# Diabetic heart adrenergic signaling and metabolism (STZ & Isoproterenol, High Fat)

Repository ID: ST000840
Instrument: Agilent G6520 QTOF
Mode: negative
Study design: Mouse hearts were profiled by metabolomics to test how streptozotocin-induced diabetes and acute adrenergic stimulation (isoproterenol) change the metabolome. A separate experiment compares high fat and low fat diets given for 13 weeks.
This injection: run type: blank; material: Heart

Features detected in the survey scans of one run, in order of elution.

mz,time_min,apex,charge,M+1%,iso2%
406.160,32.00,1.2e3,-,-,-
330.974,32.00,5.7e2,-,-,-
465.126,32.01,9.2e2,-,-,-
284.269,32.01,9.0e2,-,-,-
233.046,32.03,1.2e3,-,-,-
111.002,32.03,7.7e2,-,-,-
174.058,32.03,5.5e2,-,-,-
275.106,32.05,1.1e3,-,-,-
141.018,32.05,6.5e2,-,-,-
877.946,32.05,6.0e2,-,-,-
407.157,32.05,5.7e2,-,-,-
232.998,32.08,1.1e3,-,-,-
599.235,32.08,7.7e2,-,-,-
694.965,32.08,5.4e2,-,-,-
380.900,32.11,5.8e2,-,-,-
210.932,32.13,8.0e2,-,-,-
257.925,32.15,1.2e3,-,-,-
196.905,32.15,7.3e2,-,-,-
329.291,32.15,5.4e2,-,-,-
233.046,32.16,1.3e3,-,-,-
177.042,32.16,1.0e3,-,-,-
325.185,32.16,7.2e2,-,-,-
302.930,32.16,6.3e2,-,-,-
466.125,32.16,5.9e2,-,-,-
330.978,32.18,6.8e2,-,-,-
466.131,32.18,5.5e2,-,-,-
247.051,32.20,1.3e3,-,-,-
726.520,32.20,6.1e2,-,-,-
138.943,32.20,5.9e2,-,-,-
202.057,32.20,5.3e2,-,-,-
316.881,32.21,1.1e3,-,-,-
280.981,32.21,6.7e2,-,-,-
214.912,32.21,5.8e2,-,-,-
367.241,32.25,5.7e2,-,-,-
289.060,32.26,1.3e3,-,-,-
599.238,32.26,7.3e2,-,-,-
193.055,32.26,6.0e2,-,-,-
291.086,32.28,1.2e3,-,-,-
325.185,32.28,6.1e2,-,-,-
318.881,32.28,6.0e2,-,-,-
